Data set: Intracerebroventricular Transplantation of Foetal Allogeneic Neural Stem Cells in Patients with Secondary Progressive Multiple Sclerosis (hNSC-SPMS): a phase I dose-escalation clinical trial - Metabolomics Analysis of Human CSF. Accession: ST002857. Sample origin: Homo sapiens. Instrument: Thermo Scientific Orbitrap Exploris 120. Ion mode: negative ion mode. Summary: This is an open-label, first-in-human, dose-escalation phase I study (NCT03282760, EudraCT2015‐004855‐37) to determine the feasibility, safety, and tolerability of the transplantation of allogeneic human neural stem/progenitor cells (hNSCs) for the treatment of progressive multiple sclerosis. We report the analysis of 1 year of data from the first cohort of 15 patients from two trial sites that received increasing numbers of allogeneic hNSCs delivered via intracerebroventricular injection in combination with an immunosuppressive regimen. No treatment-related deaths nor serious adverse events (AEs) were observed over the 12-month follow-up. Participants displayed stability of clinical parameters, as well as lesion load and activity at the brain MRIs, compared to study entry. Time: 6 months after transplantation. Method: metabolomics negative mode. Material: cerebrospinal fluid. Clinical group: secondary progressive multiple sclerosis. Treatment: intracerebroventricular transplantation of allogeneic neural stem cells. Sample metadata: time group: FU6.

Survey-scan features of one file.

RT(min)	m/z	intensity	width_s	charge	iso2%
0.74	635.9907	3.4e5	3	-	-
0.74	738.9132	3.3e5	6	-	-
0.74	966.9591	3.3e5	6	-	-
0.74	724.9154	3.2e5	5	-	-
0.74	386.9429	2.4e5	8	-	-
0.74	835.9393	2.3e5	6	-	-
0.74	900.9016	1.6e5	3	-	-
0.74	578.9548	1.5e5	3	-	-
0.74	694.4473	1.5e5	2	-	-
0.74	510.9799	1.3e5	3	-	-
0.74	638.9472	1.2e6	6	-	-
0.74	627.9758	1.2e6	6	-	-
0.74	591.9472	5.5e5	5	1	-
0.74	681.9627	5.3e5	6	-	-
0.74	142.9962	4.1e5	8	-	-
0.74	599.4566	3.7e5	6	-	-
0.74	533.9862	3.4e5	7	-	-
0.74	278.9865	3.2e5	8	-	-
0.74	700.9255	2.9e5	5	-	-
0.74	754.9734	2.6e5	7	-	-
0.74	490.9722	2.2e5	5	-	-
0.74	580.4681	1.8e5	3	-	-
0.74	346.9738	1.8e5	3	-	-
0.74	924.8912	1.7e5	4	-	-
0.74	635.9490	1.5e5	4	-	-
0.74	816.9507	1.3e5	2	-	-
0.74	326.9665	1.2e5	3	-	-
0.75	586.9743	1.2e6	6	-	-
0.75	802.9534	9.3e5	6	-	-
0.75	721.9589	7.0e5	6	-	-
0.75	673.9502	6.1e5	6	-	-
0.75	579.9666	6.1e5	6	-	-
0.75	524.9957	5.5e5	7	-	-
0.75	745.9204	4.5e5	5	1	-
0.75	676.9644	2.5e5	5	-	-
0.75	689.4461	1.8e5	2	-	-
0.75	566.9482	1.7e5	2	-	-
0.75	686.4318	1.3e5	1	-	-
0.75	647.9717	8.5e5	6	2	-
0.75	524.9675	7.5e5	5	-	-
0.75	884.9562	7.0e5	6	1	-
0.75	518.9674	6.6e5	7	-	-
0.75	264.0158	6.1e5	6	-	-
0.75	164.9781	4.6e5	5	-	-
0.75	614.9586	4.0e5	5	-	-
0.75	566.4706	4.0e5	5	-	-
0.75	794.9377	3.4e5	5	-	-
0.75	701.4557	3.3e5	4	-	-
0.75	767.9341	3.2e5	6	-	-
0.75	585.9365	3.0e5	4	-	-
0.75	603.9276	2.8e5	6	-	-
0.75	876.9125	2.6e5	5	-	-
0.75	332.0034	2.3e5	7	-	-
0.75	932.8789	2.3e5	4	-	-
0.75	553.9596	2.2e5	6	-	-
0.75	656.9109	2.0e5	6	-	-
0.75	611.4370	1.9e5	4	-	-
0.75	633.4501	1.8e5	5	-	-
0.75	936.9120	1.7e5	4	-	-
0.75	534.9410	1.7e5	2	-	-
0.75	594.9481	1.7e5	3	-	-
0.75	127.0377	1.4e5	2	-	-
0.76	91.0221	1.0e6	4	-	-
0.76	659.9523	9.7e5	6	-	-
0.76	651.9372	8.6e5	5	-	-
0.76	504.9711	7.3e5	6	-	-
0.76	493.9939	6.2e5	8	-	-
0.76	826.9147	5.3e5	6	-	-
0.76	536.9480	4.9e5	5	-	-
0.76	647.9440	4.9e5	6	-	-
0.76	538.9648	4.8e5	6	-	-
0.76	705.9261	4.0e5	6	1	-
0.76	729.9753	3.9e5	6	-	-
0.76	606.9421	3.8e5	6	1	-
0.76	693.9458	3.8e5	6	-	-
0.76	664.9251	3.2e5	3	-	-
0.76	787.9277	3.2e5	4	-	-
0.76	512.9866	3.1e5	5	-	-
0.76	741.9276	3.1e5	4	-	-
0.76	631.4334	2.6e5	4	-	-
0.76	509.9437	2.5e5	4	-	-
0.76	757.9012	2.5e5	4	-	-
0.76	582.9224	2.3e5	6	-	-
0.76	740.0037	2.2e5	8	-	-
0.76	672.4347	2.2e5	5	-	-
0.76	775.9487	2.1e5	4	-	-
0.76	153.0169	1.9e5	1	-	-
0.76	587.9532	1.8e5	6	-	-
0.76	648.9747	1.8e5	3	-	-
0.76	607.9742	1.7e5	4	-	-
0.76	212.0904	1.6e5	2	-	-
0.76	196.9834	1.6e5	1	-	-
0.76	626.9667	1.5e5	4	-	-
0.76	721.9186	1.5e5	3	-	-
0.76	705.4210	1.5e5	2	-	-
0.76	542.9286	1.5e5	2	-	-
0.76	709.4427	1.3e5	3	-	-
0.76	565.9689	1.3e6	5	1	-
0.76	166.9938	1.2e6	8	-	-
0.76	868.9251	8.6e5	6	1	30
0.76	632.9489	6.1e5	6	-	-
0.76	712.9630	3.9e5	5	-	-
0.76	892.8866	3.7e5	6	-	-
0.76	726.9322	3.6e5	6	-	-
0.76	659.9243	3.4e5	5	-	-
0.76	681.4595	3.4e5	6	-	-
0.76	570.9418	3.2e5	6	-	-
0.76	594.9612	3.1e5	6	-	-
0.76	802.8964	2.4e5	5	-	-
0.76	690.9033	1.9e5	6	-	-
0.76	93.0207	1.7e5	2	-	-
0.76	630.9029	1.4e5	5	-	-
0.76	408.9693	1.2e5	2	-	-
0.77	610.9354	6.6e5	6	-	-
0.77	655.9589	3.5e5	6	-	-
0.77	880.9060	2.7e5	5	-	-
0.77	558.4549	2.2e5	6	-	-
0.77	517.4536	2.1e5	5	-	-
0.77	675.8981	1.9e5	4	-	-
0.77	888.9215	1.9e5	1	-	-
0.77	572.9583	1.4e5	3	-	-
0.77	606.9706	1.1e6	6	-	-
0.77	908.9178	5.1e5	6	-	-
0.77	693.4401	3.7e5	5	-	-
0.77	607.4722	3.5e5	6	-	-
0.77	806.9184	3.2e5	5	-	-
0.77	734.4415	3.2e5	5	-	-
0.77	623.9229	2.9e5	6	-	-
0.77	921.9071	2.5e5	5	-	-
0.77	742.4575	2.5e5	5	-	-
0.77	808.9353	2.5e5	6	-	-
0.77	517.9575	2.4e5	6	-	-
0.77	772.9063	2.4e5	6	-	-
0.77	696.9596	2.1e5	5	-	-
0.77	856.9447	2.1e5	6	-	-
0.77	601.9108	1.9e5	2	-	-
0.77	586.9324	1.9e5	3	-	-
0.77	495.9463	1.9e5	5	-	-
0.77	763.4623	1.8e5	5	-	-
0.77	524.9385	1.7e5	5	-	-
0.77	732.9024	1.7e5	3	-	-
0.78	545.9728	9.6e5	6	2	-
0.78	688.9732	5.1e5	6	-	-
0.78	753.9361	4.6e5	5	-	-
0.78	815.9435	4.4e5	3	-	-
0.78	688.9454	4.2e5	5	-	-
0.78	765.9170	3.6e5	5	-	-
0.78	652.4385	2.9e5	5	-	-
0.78	660.4545	2.8e5	6	-	-
0.78	847.9204	2.3e5	3	-	-
0.78	729.9464	2.2e5	5	-	-
0.78	716.8995	2.0e5	5	-	-
0.78	736.9245	2.0e5	6	-	-
0.78	760.8854	1.5e5	3	-	-
0.78	618.9510	1.1e6	6	-	-
0.78	411.9907	7.9e5	7	1	-
0.78	671.9332	5.9e5	5	-	-
0.78	611.9432	5.1e5	6	-	-
0.78	569.9339	4.7e5	5	-	-
0.78	630.9597	4.5e5	7	-	-
0.78	662.9085	4.5e5	6	-	-
0.78	528.9324	3.7e5	5	-	-
0.78	778.9345	2.8e5	6	-	-
0.78	576.9518	2.8e5	7	-	-
0.78	642.9122	2.6e5	5	-	-
0.78	497.9633	2.6e5	3	-	-
0.78	619.4526	2.3e5	5	-	-
0.78	717.9658	2.1e5	4	-	-
0.78	627.9346	2.0e5	5	-	-
0.78	494.9951	1.5e5	8	-	-
0.78	691.9018	1.5e5	2	-	-
0.78	816.4452	1.5e5	4	-	-
0.78	584.9392	4.2e5	6	-	-
0.78	589.9302	4.0e5	4	-	-
0.78	798.9028	2.9e5	5	1	-
0.78	599.9338	2.7e5	4	-	-
0.78	753.9077	2.5e5	4	1	-
0.78	618.9232	2.2e5	2	-	-
0.78	562.9258	2.1e5	3	-	-
0.78	761.9239	2.1e5	4	-	-
0.78	314.0780	1.5e5	2	-	-
0.79	786.9221	1.2e6	6	-	-
0.79	557.9534	1.0e6	6	-	-
0.79	577.9495	8.1e5	5	-	-
0.79	712.9348	7.4e5	4	-	-
0.79	733.9401	6.5e5	6	-	-
0.79	744.9116	4.9e5	6	-	-
0.79	663.9179	4.6e5	5	-	-
0.79	644.9289	3.6e5	6	-	-
0.79	728.8803	3.5e5	5	-	-
0.79	573.9557	3.4e5	5	-	-
0.79	451.9833	3.1e5	7	-	-
0.79	839.9040	2.8e5	6	-	-
0.79	749.9438	2.6e5	5	-	-
0.79	227.1013	2.4e5	5	-	-
0.79	851.8846	2.3e5	5	1	-
0.79	758.9084	2.2e5	3	-	-
0.79	712.9065	2.1e5	5	-	-
0.79	695.8943	1.8e5	2	-	-
0.79	908.8602	1.7e5	2	-	-
0.79	795.4399	1.5e5	4	-	-
0.79	650.8991	1.5e5	2	-	-
0.79	942.9411	1.3e5	2	-	-
0.79	639.9565	1.2e6	6	-	-
0.79	652.9446	4.8e5	6	-	-
0.79	774.9416	4.5e5	6	2	-
0.79	950.9279	4.1e5	6	-	-
0.79	827.9225	4.0e5	5	-	-
0.79	763.9650	3.0e5	6	-	-
0.79	638.9188	2.5e5	3	-	-
0.79	818.9270	2.2e5	5	-	-
0.79	791.8949	2.0e5	4	-	-
0.79	746.4222	1.7e5	2	-	-
0.79	265.0168	1.3e5	2	-	-
0.79	716.0416	1.2e5	2	-	-
0.80	704.9191	1.0e6	6	-	-
0.80	692.9385	7.7e5	5	-	-
0.80	630.9319	5.5e5	5	-	-
0.80	810.8832	4.3e5	6	-	-
0.80	483.9658	2.6e5	6	-	-
0.80	697.9116	2.5e5	6	-	-
0.80	565.9401	2.3e5	5	-	-
0.80	818.8992	2.1e5	2	-	-
0.80	578.4511	2.1e5	6	-	-
0.80	507.9271	2.0e5	3	-	-
0.80	773.9050	2.0e5	2	-	-
0.80	902.9198	1.9e5	5	-	-
0.80	812.8985	1.8e5	6	-	-
0.80	765.8895	1.8e5	2	-	-
0.80	635.9043	1.3e5	2	-	-
0.80	403.0001	1.0e6	8	-	-
0.80	622.9161	8.0e5	6	-	-
0.80	590.9676	7.5e5	7	1	-
0.80	614.9292	4.1e5	6	-	-
0.80	667.9397	3.7e5	3	-	-
0.80	626.9378	3.6e5	3	-	-
0.80	696.9323	3.2e5	5	-	-
0.80	708.9413	2.8e5	5	-	-
0.80	120.0316	2.7e5	16	-	-
0.80	683.9136	2.7e5	5	-	-
0.80	782.9293	2.4e5	5	-	-
0.80	720.9216	2.4e5	6	-	-
0.80	369.9801	2.3e5	7	-	-
0.80	842.8876	2.2e5	4	-	-
0.80	592.4486	2.1e5	5	-	-
0.80	652.9159	2.0e5	1	-	-
0.80	715.4533	1.8e5	3	-	-
0.80	794.9656	1.5e5	3	-	-
0.80	681.9374	1.4e5	5	-	-
0.81	508.9644	6.6e5	7	-	-
0.81	581.9144	3.2e5	3	-	-
0.81	884.8993	2.2e5	5	-	-
0.81	826.8571	2.1e5	3	-	-
0.81	671.9050	2.0e5	3	-	-
0.81	534.9415	1.5e5	2	-	-
0.81	654.8929	1.3e5	3	-	-
0.81	183.0136	1.2e5	2	-	-
0.81	113.9935	1.1e5	3	-	-
0.81	66.0098	1.1e5	15	-	-
0.81	548.9569	5.0e5	7	-	-
0.81	548.9288	2.5e5	4	-	-
0.81	768.8724	2.0e5	6	-	-
0.81	850.8757	1.7e5	5	-	-
0.81	412.9458	1.5e5	3	-	-
0.81	834.8448	1.4e5	2	-	-
0.81	608.9005	1.4e5	4	-	-
0.81	597.9170	1.2e5	2	-	-
0.81	560.9090	1.1e5	1	-	-
0.82	314.9687	8.3e5	8	-	-
0.82	556.9442	6.9e5	7	-	-
0.82	156.9909	6.3e5	8	-	-
0.82	344.9582	5.5e5	6	-	-
0.82	466.9539	4.3e5	2	-	-
0.82	646.8772	3.4e5	2	-	-
0.82	502.9362	3.2e5	3	-	-
0.82	532.9257	3.1e5	2	-	-
0.82	638.8900	2.3e5	3	-	-
0.82	654.9212	2.3e5	7	-	-
0.82	572.9182	2.2e5	3	-	-
0.82	542.9286	1.8e5	2	-	-
0.82	114.9803	1.7e5	2	-	-
0.82	752.8418	1.6e5	2	-	-
0.82	452.9381	1.3e5	2	-	-
0.82	702.8432	1.2e5	1	-	-
0.82	648.8933	1.1e5	1	-	-
0.82	784.8463	9.8e4	1	-	-
0.82	87.0452	9.1e4	66	-	-
0.82	434.9486	1.2e6	6	1	-
0.82	474.9411	6.7e5	2	-	-
0.82	262.9552	6.4e5	3	-	-
0.82	540.9130	6.4e5	2	-	-
0.82	215.0328	5.3e5	1	-	-
0.82	354.9610	4.2e5	8	-	-
0.82	580.9055	3.6e5	2	-	-
0.82	384.9507	3.3e5	3	-	-
0.82	208.9859	3.0e5	2	-	-
0.82	450.9226	2.9e5	3	-	-
0.82	686.8695	2.5e5	3	-	-
0.82	94.9806	2.2e5	5	-	-
0.82	241.0564	2.1e5	68	-	-
0.82	217.0298	1.9e5	1	-	-
0.82	556.8869	1.8e5	2	-	-
0.82	662.8515	1.8e5	1	-	-
0.82	112.9880	1.5e5	2	-	-
0.82	191.0197	1.5e5	10	-	-
0.82	129.0194	1.4e5	2	-	-
0.82	710.8309	1.4e5	2	-	-
0.82	248.9395	1.3e5	2	-	-
0.82	330.9426	1.3e5	2	-	-
0.82	526.8975	1.2e5	2	-	-
0.82	100.9336	1.1e5	2	-	-
0.82	678.8822	1.1e5	1	-	-
0.82	142.9986	9.6e4	1	-	-
0.82	300.9531	9.5e4	2	-	-
0.82	145.0619	9.2e4	4	-	-
0.82	85.0295	8.7e4	1	-	-
0.82	792.7767	8.5e4	1	-	-
0.82	370.9350	8.3e4	2	-	-
0.82	882.7666	7.4e4	2	-	-
0.83	232.9655	9.0e5	9	-	-
0.83	458.9098	5.3e5	2	-	-
0.83	272.9581	4.6e5	3	-	-
0.83	564.8741	4.4e5	2	-	-
0.83	302.9477	3.3e5	3	-	-
0.83	173.1044	3.3e5	4	-	-
0.83	368.9194	2.9e5	3	-	-
0.83	522.8635	2.7e5	2	-	-
0.83	420.9330	2.7e5	3	-	-
0.83	604.8667	2.3e5	2	-	-
0.83	490.9152	2.2e5	2	-	-
0.83	670.8384	2.1e5	2	-	-
0.83	326.9662	1.5e5	2	-	-
0.83	344.9323	1.4e5	3	-	-
0.83	514.8762	1.4e5	2	-	-
0.83	734.7919	1.3e5	2	-	-
0.83	776.8023	1.3e5	2	-	-
0.83	538.8376	1.1e5	2	-	-
0.83	144.9754	1.1e5	4	-	-
0.83	138.9989	1.0e5	3	-	-
0.83	145.0982	9.9e4	1	-	-
0.83	628.7704	9.8e4	2	-	-
0.83	632.8612	8.4e4	2	-	-
0.83	550.8586	8.3e4	1	-	-
0.83	518.9101	8.1e4	1	-	-
0.83	542.8713	7.9e4	2	-	-
0.83	476.8991	7.8e4	2	-	-
0.83	352.9454	1.3e6	3	1	-
0.83	392.9380	8.5e5	2	1	-
0.83	498.9024	3.5e5	2	-	-
0.83	588.8354	3.1e5	2	-	-
0.83	338.9298	2.6e5	3	-	-
0.83	612.7965	2.4e5	2	-	-
0.83	408.9119	2.4e5	2	-	-
0.83	378.9223	2.1e5	2	-	-
0.83	474.8837	2.1e5	2	-	-
0.83	460.9254	2.1e5	2	-	-
0.83	304.9399	2.0e5	3	-	-
0.83	74.9619	1.8e5	8	-	-
0.83	506.8321	1.7e5	2	-	-
0.83	628.8278	1.7e5	2	-	-
0.83	718.7610	1.5e5	1	-	-
0.83	694.7996	1.4e5	2	-	-
0.83	652.7891	1.4e5	2	-	-
0.83	620.8407	1.3e5	1	-	-
0.83	444.8943	1.3e5	2	-	-
0.83	604.8093	1.2e5	2	-	-
0.83	498.8451	1.2e5	2	-	-
0.83	686.8121	1.2e5	2	-	-
0.83	180.9521	9.8e4	4	-	-
0.83	824.7246	9.7e4	1	-	-
0.83	264.9263	9.6e4	3	-	-
0.83	142.9752	9.3e4	1	-	-
0.83	644.8021	8.6e4	2	-	-
0.83	710.7733	8.6e4	1	-	-
0.83	800.7646	8.0e4	1	-	-
0.83	726.8051	7.0e4	1	-	-
0.83	230.9475	7.0e4	2	-	-
0.83	310.9350	1.1e6	2	1	-
0.83	376.9067	6.9e5	2	-	-
0.83	182.9887	6.6e5	10	-	-
0.83	100.9856	6.5e5	8	-	-
0.83	416.8992	5.3e5	2	-	-
0.83	334.8962	4.6e5	2	-	-
0.83	220.9446	4.2e5	4	-	-
0.83	244.9631	4.0e5	3	-	-
0.83	190.9550	3.9e5	4	-	-
0.83	482.8710	3.6e5	2	-	-
0.83	400.8679	3.2e5	2	-	-
0.83	326.9089	2.4e5	2	-	-
0.83	392.8806	2.1e5	2	-	-
0.83	256.9268	1.8e5	2	-	-
0.83	440.8604	1.6e5	2	-	-
0.83	432.8732	1.4e5	2	-	-
0.83	546.8247	1.4e5	2	-	-
0.83	580.8481	1.3e5	2	-	-
0.83	450.8967	1.2e5	2	-	-
0.83	540.8293	8.5e4	1	-	-
0.83	436.9068	7.9e4	2	-	-
0.84	162.9601	1.2e6	3	-	-
0.84	228.9318	9.7e5	3	-	-
